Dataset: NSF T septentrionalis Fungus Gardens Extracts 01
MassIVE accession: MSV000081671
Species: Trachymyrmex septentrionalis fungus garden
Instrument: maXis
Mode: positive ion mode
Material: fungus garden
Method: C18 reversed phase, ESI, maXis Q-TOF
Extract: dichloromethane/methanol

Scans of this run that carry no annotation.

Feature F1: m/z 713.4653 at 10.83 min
263.897  26
283.260  48
309.272  25
360.239  26
411.354  35
416.784  27
522.957  31
566.345  43
567.351  42
568.346  33
573.493  45
586.452  27
599.486  27
692.474  33
693.496  74
711.572  35
711.663  33
713.466  1000

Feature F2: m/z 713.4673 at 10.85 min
248.215  29
283.262  106
309.281  33
310.273  43
383.392  26
421.335  27
433.299  36
566.355  65
573.493  51
580.361  28
662.601  28
678.653  29
692.472  28
693.484  63
694.481  50
697.640  37
711.498  44
713.464  1000

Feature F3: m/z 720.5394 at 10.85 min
217.030  76
261.232  77
293.205  82
324.155  85
436.266  79
451.205  103
453.215  272
496.281  82
496.314  87
577.343  85
579.365  319
599.498  74
608.410  407
609.424  185
703.485  167
705.491  293
706.506  181
720.543  1000

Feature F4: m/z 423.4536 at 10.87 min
177.173  108
178.102  99
187.148  81
191.177  84
206.101  84
212.198  63
228.229  83
237.108  77
256.267  67
284.299  259
285.300  200
299.278  95
340.360  1000
341.362  156
383.193  95
390.267  73
403.337  68
421.285  63

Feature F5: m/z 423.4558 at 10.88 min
201.209  190
206.093  175
209.132  170
229.236  153
242.254  239
251.246  130
256.271  227
257.264  163
284.297  502
286.297  150
298.313  470
326.346  182
340.358  1000
379.183  234
390.280  150
421.161  94
421.204  150
421.442  195

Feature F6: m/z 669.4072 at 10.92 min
197.078  288
300.286  320
327.075  1000
353.099  635
422.345  323
439.206  479
440.213  218
453.217  408
465.214  463
498.412  516
544.267  298
557.278  339
565.340  882
566.351  369
591.362  708
592.360  278
650.574  861
669.413  845

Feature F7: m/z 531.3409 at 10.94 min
168.997  95
204.186  90
223.044  81
223.212  86
252.232  69
263.275  100
312.325  79
315.299  112
404.243  723
405.238  93
405.255  102
412.312  85
432.238  1000
433.237  419
434.230  199
435.242  69
473.423  78
501.487  80

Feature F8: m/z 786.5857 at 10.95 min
177.126  38
184.077  111
218.149  42
219.149  26
235.094  32
246.165  28
272.128  26
281.099  49
309.281  347
337.153  39
485.421  36
512.386  29
630.463  27
672.438  115
675.484  33
783.564  30
784.565  133
786.581  1000

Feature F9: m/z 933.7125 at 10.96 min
309.279  200
310.277  171
617.503  194
653.256  251
653.468  228
680.505  255
805.594  166
845.629  257
846.627  270
847.630  172
898.514  167
915.710  211
916.712  228
930.223  288
931.531  190
931.625  163
931.750  168
933.724  1000

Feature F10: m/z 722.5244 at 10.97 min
191.141  49
283.264  105
327.076  64
372.250  46
453.216  385
496.288  62
579.359  584
580.366  285
583.347  46
593.381  65
703.486  118
705.500  1000
706.502  417
707.502  111
719.581  62
719.613  79
720.551  121
720.601  115

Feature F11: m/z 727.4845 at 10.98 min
310.282  35
379.329  36
397.327  33
419.237  69
453.227  36
454.232  54
480.258  38
517.480  37
580.361  127
632.476  34
669.407  65
706.503  159
707.508  89
708.500  46
725.386  64
725.478  112
725.566  33
727.480  1000

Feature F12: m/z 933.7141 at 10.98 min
595.479  208
599.515  289
653.181  207
655.195  191
655.266  233
680.495  310
806.606  192
845.628  489
846.618  314
847.622  247
877.728  284
901.538  240
915.692  297
916.716  275
930.636  184
931.480  465
931.686  440
933.711  1000

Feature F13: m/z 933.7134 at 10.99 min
277.214  269
309.278  265
339.288  189
594.163  200
621.232  189
637.443  217
653.185  233
654.269  231
763.584  241
793.567  233
845.625  388
846.642  378
877.729  273
915.698  339
916.725  257
931.477  375
931.694  549
933.709  1000

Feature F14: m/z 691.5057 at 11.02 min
212.055  30
289.222  42
327.078  124
367.283  30
414.287  34
439.199  38
453.217  33
454.217  37
468.263  30
525.309  29
565.333  52
566.348  54
577.367  179
578.363  50
579.366  76
580.390  69
689.497  643
691.509  1000

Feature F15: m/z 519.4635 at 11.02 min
241.845  343
250.141  1000
305.320  686
325.250  834
340.294  588
352.349  392
369.096  598
387.206  716
397.414  471
464.484  941
475.218  638
502.160  500
517.272  618

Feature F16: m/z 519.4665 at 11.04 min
251.118  988
277.141  666
323.135  1000
355.222  714
356.134  583
380.154  464
399.799  583
454.372  988
460.452  524
477.803  643
498.495  381
506.190  464
516.358  833

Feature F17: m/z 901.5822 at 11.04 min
217.107  46
563.260  45
564.272  55
590.240  37
591.260  1000
592.263  305
593.261  81
599.502  33
622.275  98
623.286  368
624.282  125
625.288  56
626.317  34
869.557  111
870.564  83
871.555  33
899.698  37
901.584  256

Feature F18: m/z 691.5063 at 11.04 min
241.153  36
327.074  39
411.375  43
439.217  43
447.239  40
453.271  34
465.257  42
466.244  39
565.337  105
566.346  58
577.369  250
578.373  70
579.368  48
579.397  72
631.562  35
689.498  1000
689.574  43
691.509  680

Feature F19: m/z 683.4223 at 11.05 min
201.168  57
221.044  110
233.228  54
239.055  365
241.160  54
260.238  88
263.238  63
295.117  131
303.188  64
309.279  54
353.098  71
453.223  121
467.229  56
479.232  55
557.283  76
579.359  57
681.503  67
683.422  1000

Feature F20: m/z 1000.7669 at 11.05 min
193.120  26
271.242  37
307.263  1000
307.334  32
308.264  191
334.135  27
335.296  43
352.244  41
359.023  63
395.316  37
429.097  33
554.017  26
872.580  44
934.722  35
936.737  45
953.747  27
997.774  65
1000.777  74

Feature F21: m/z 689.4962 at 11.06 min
203.178  50
233.190  42
350.307  43
384.287  41
411.362  42
465.246  75
565.358  97
566.346  44
569.946  51
577.374  266
578.375  70
579.367  88
590.392  55
619.490  41
661.416  81
686.427  63
687.563  154
689.495  1000

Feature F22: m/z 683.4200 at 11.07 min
191.175  81
221.042  105
221.188  78
233.196  103
239.055  414
298.278  120
303.263  76
353.092  123
395.140  80
453.234  114
557.278  156
597.961  85
608.376  112
644.445  83
663.609  96
681.508  101
681.547  101
683.419  1000

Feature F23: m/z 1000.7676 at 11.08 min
221.140  111
305.241  97
307.265  1000
308.266  260
355.066  93
394.260  108
554.002  88
567.144  131
573.201  82
599.947  119
737.476  92
792.591  93
869.615  120
893.569  99
915.698  84
933.659  82
985.702  84
998.775  149

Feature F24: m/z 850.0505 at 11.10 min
362.160  88
371.110  81
381.117  99
388.237  82
396.267  94
418.348  81
543.448  112
551.491  84
557.460  76
599.510  124
656.645  92
656.989  104
745.381  96
745.573  75
808.005  1000
809.000  300
847.674  172
850.042  103

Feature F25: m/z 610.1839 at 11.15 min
221.084  122
239.094  370
240.095  153
266.999  148
281.054  163
285.009  403
286.012  122
299.062  513
300.060  107
303.019  79
355.069  1000
356.069  399
357.066  182
373.082  82
400.983  142
415.039  131
418.993  154
419.996  85

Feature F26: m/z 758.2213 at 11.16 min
184.074  298
225.042  194
239.094  444
240.095  105
281.049  368
299.060  1000
300.059  236
341.017  239
342.019  144
355.069  345
356.068  156
359.030  588
360.030  212
361.028  128
415.039  481
416.039  187
429.088  220
430.095  111

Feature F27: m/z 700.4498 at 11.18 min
286.142  83
304.154  154
322.169  122
327.077  75
453.218  283
454.213  136
462.278  126
479.237  191
480.235  142
557.280  301
558.284  183
579.358  457
580.367  223
605.375  465
606.378  305
683.418  1000
684.426  695
685.430  198

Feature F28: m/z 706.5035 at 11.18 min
286.144  143
304.152  187
322.163  263
323.166  88
327.077  352
350.164  147
351.156  106
434.289  262
453.219  590
454.221  263
462.285  273
579.357  1000
580.364  525
581.372  129
691.483  81
703.511  101
704.547  78
706.501  335

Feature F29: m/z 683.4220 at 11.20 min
181.085  190
236.126  187
263.240  146
327.081  685
353.094  498
354.094  160
453.215  621
454.221  715
479.235  875
480.249  433
557.288  449
579.356  1000
580.346  296
605.375  433
605.411  251
606.377  427
652.460  167
683.423  620

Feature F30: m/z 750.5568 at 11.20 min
189.161  98
221.224  86
232.125  130
259.243  89
281.200  107
312.374  91
423.366  87
449.302  99
453.217  157
579.353  369
580.361  333
679.627  88
705.496  1000
706.504  517
716.610  93
717.985  108
747.594  174
748.618  177

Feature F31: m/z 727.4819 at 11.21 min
184.069  6
207.145  6
453.216  13
454.220  16
577.528  6
580.361  32
581.361  13
582.375  10
601.414  5
674.359  9
683.423  19
684.434  7
706.505  34
707.507  33
708.494  7
725.469  13
725.583  8
727.482  1000

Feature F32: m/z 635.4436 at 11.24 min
189.167  38
228.116  45
239.135  33
243.138  290
325.222  48
347.259  39
351.310  54
363.354  40
378.287  38
466.237  34
509.274  49
573.485  34
581.914  41
587.442  58
620.415  67
633.472  53
633.521  36
635.442  1000

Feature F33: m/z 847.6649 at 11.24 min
183.120  130
201.163  142
221.218  99
239.180  100
271.258  115
341.031  96
355.064  166
393.363  150
411.353  351
412.371  220
456.358  117
497.149  122
579.373  190
693.486  104
807.997  1000
844.522  123
845.582  114
845.641  107

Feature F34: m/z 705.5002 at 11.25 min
322.163  49
327.077  198
328.084  86
350.155  40
377.185  33
434.280  40
435.296  61
453.221  743
454.220  187
455.231  44
462.285  35
467.246  35
579.360  1000
580.364  514
581.370  74
702.555  54
703.621  33
705.500  805

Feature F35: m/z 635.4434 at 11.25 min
231.075  36
243.135  128
250.255  41
316.312  42
394.328  44
418.274  48
468.344  45
509.298  58
516.203  54
578.362  52
584.472  42
600.494  38
605.403  107
611.989  39
621.419  38
632.398  42
633.446  61
635.443  1000

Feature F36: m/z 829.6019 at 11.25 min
220.121  276
257.217  240
261.224  234
262.250  404
280.282  243
308.267  789
309.263  270
370.374  240
515.269  305
579.373  513
650.600  1000
651.610  378
705.500  1000
706.521  838
707.492  276
717.364  287
799.638  246
827.592  308

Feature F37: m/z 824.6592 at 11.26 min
191.146  38
307.263  1000
308.266  338
328.220  33
399.378  36
429.245  36
453.221  46
579.368  34
626.517  30
658.554  35
705.498  236
707.505  64
744.584  30
746.385  56
821.623  41
822.017  47
822.627  107
822.685  40

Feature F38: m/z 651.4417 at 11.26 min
170.993  101
185.130  95
213.124  97
260.226  80
262.027  100
263.248  119
283.259  153
283.316  93
410.011  86
509.264  76
582.320  85
592.260  75
593.463  82
594.373  74
613.398  89
618.503  93
635.418  171
651.440  1000

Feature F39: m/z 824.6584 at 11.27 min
239.147  31
291.193  33
305.338  31
307.263  1000
308.269  248
309.271  40
405.363  37
429.462  33
579.357  51
664.615  36
695.543  29
705.500  71
706.517  37
707.502  31
780.500  31
820.637  28
821.631  50
822.575  28

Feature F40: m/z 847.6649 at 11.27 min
355.069  223
356.071  135
383.371  170
393.354  241
394.351  278
411.360  158
429.283  238
597.506  135
636.270  124
637.302  157
668.296  127
702.338  133
727.477  282
728.477  135
745.596  142
808.002  1000
845.584  130
845.665  453

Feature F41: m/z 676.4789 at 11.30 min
167.994  77
169.010  39
267.090  45
279.083  36
424.273  40
439.210  121
439.315  39
495.264  736
497.200  36
510.430  46
529.487  38
551.329  1000
552.344  65
607.391  801
658.467  70
660.461  44
663.450  186
673.503  40

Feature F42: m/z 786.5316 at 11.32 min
184.075  130
185.080  128
244.222  113
495.268  709
496.262  147
499.407  107
520.532  114
551.329  954
552.338  418
553.330  284
607.386  914
608.394  797
663.453  1000
664.455  271
727.502  232
728.499  266
783.183  135
783.499  139

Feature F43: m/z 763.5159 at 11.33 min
184.073  84
236.136  73
368.340  100
384.152  78
453.217  152
454.222  78
495.263  123
551.328  93
579.353  391
580.365  339
607.388  171
664.312  261
665.320  149
705.497  1000
706.497  432
726.363  67
760.588  145
761.606  123

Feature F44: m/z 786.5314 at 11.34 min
439.230  60
454.225  50
495.265  561
496.265  184
497.260  63
535.058  53
551.325  1000
552.326  371
553.339  70
554.335  51
607.392  682
608.392  402
609.391  115
663.451  401
664.459  94
718.634  66
727.494  65
784.147  51

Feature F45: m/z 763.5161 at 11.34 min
236.150  97
404.196  102
454.226  160
495.265  184
500.374  128
551.332  330
579.367  378
580.361  191
608.386  152
609.266  142
648.275  99
664.321  232
665.341  107
705.496  1000
705.613  119
706.503  409
707.525  126
761.612  101

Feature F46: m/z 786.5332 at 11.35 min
255.201  48
281.059  68
439.214  46
495.266  600
496.263  69
497.279  59
551.326  1000
552.329  402
553.361  54
607.389  834
608.391  254
609.386  136
663.460  205
664.455  199
718.631  108
719.631  90
727.495  63
728.486  56

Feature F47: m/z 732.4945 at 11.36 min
184.079  75
229.202  75
495.253  72
551.325  122
552.336  73
553.332  87
607.388  207
622.486  93
647.422  66
662.442  163
691.904  70
699.435  99
712.210  68
720.377  146
721.388  76
728.476  748
729.486  1000
730.495  228

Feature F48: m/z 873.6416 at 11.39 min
213.117  39
214.161  45
261.222  54
283.270  43
305.252  49
309.278  71
311.287  44
520.239  38
533.253  144
547.353  37
562.695  36
592.269  194
593.273  397
594.275  228
595.282  55
706.487  42
871.564  166
873.640  1000

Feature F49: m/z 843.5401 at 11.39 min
251.038  31
283.271  33
302.248  31
433.200  33
503.244  695
504.247  165
504.311  34
508.159  30
521.254  53
564.243  77
565.244  1000
566.250  411
567.245  103
573.476  31
592.364  29
705.499  56
840.646  42
843.539  165

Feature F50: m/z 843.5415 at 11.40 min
179.119  27
183.197  27
313.062  25
477.264  27
491.237  36
492.220  33
503.248  432
504.249  250
521.252  104
561.396  30
564.232  62
565.245  1000
566.249  427
567.252  93
639.489  28
705.478  25
837.864  25
839.637  28

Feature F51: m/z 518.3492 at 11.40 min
167.995  320
169.991  74
231.027  80
460.248  94
500.333  106
515.315  49
515.355  60
516.285  89
516.355  122
516.420  111
518.345  1000

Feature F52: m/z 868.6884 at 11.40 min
305.250  137
307.265  108
309.278  901
369.157  92
533.250  143
534.258  94
575.499  91
587.223  1000
588.225  619
589.237  340
590.219  144
592.261  229
593.275  534
594.266  128
864.695  91
865.523  417
865.709  146
866.546  140

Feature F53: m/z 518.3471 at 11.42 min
173.134  115
237.161  109
363.055  77
422.470  92
430.243  92
495.849  92
515.298  42
515.419  74
516.310  40
516.517  53
518.348  1000

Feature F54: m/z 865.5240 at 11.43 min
282.260  27
305.251  49
307.268  51
309.281  59
310.283  49
389.202  31
587.227  1000
588.229  269
589.229  89
605.238  61
607.257  45
636.218  28
705.493  57
727.479  44
862.647  30
863.034  30
863.701  33
865.516  160

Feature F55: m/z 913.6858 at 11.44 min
213.112  153
521.245  109
552.268  122
579.254  593
580.276  120
606.243  224
607.253  396
636.462  120
638.272  265
639.276  788
640.274  105
857.554  189
858.565  275
885.551  1000
886.548  198
910.640  110
910.713  123
913.686  840

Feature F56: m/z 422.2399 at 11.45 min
173.011  961
221.048  775
226.072  902
241.150  1000
250.141  843
319.177  569
334.178  520
420.366  510

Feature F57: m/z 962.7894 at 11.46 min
227.031  142
258.133  83
261.135  111
307.271  135
309.280  742
310.282  140
311.298  1000
312.299  191
313.310  89
342.123  84
360.174  107
628.176  80
803.587  77
821.580  78
841.005  95
879.643  87
959.701  86
962.781  211

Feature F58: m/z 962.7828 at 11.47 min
268.263  62
302.250  59
309.280  677
310.283  307
311.296  1000
312.295  184
313.310  67
341.115  73
419.385  70
433.283  59
461.352  64
575.421  85
691.533  94
734.440  85
889.699  68
960.691  94
960.786  59
962.780  108

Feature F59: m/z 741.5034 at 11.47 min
195.005  133
251.124  88
279.229  97
308.255  95
333.200  161
431.091  97
483.327  85
514.482  118
592.261  88
594.391  143
675.466  88
720.513  123
727.596  130
738.533  104
738.631  129
739.474  193
739.619  149
741.498  1000

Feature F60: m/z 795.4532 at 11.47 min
183.119  114
218.033  109
312.297  100
453.230  117
455.241  118
461.252  122
580.380  106
691.332  137
705.489  105
727.489  279
728.480  186
730.541  104
763.454  100
791.636  108
792.607  101
793.498  174
793.589  105
795.452  1000
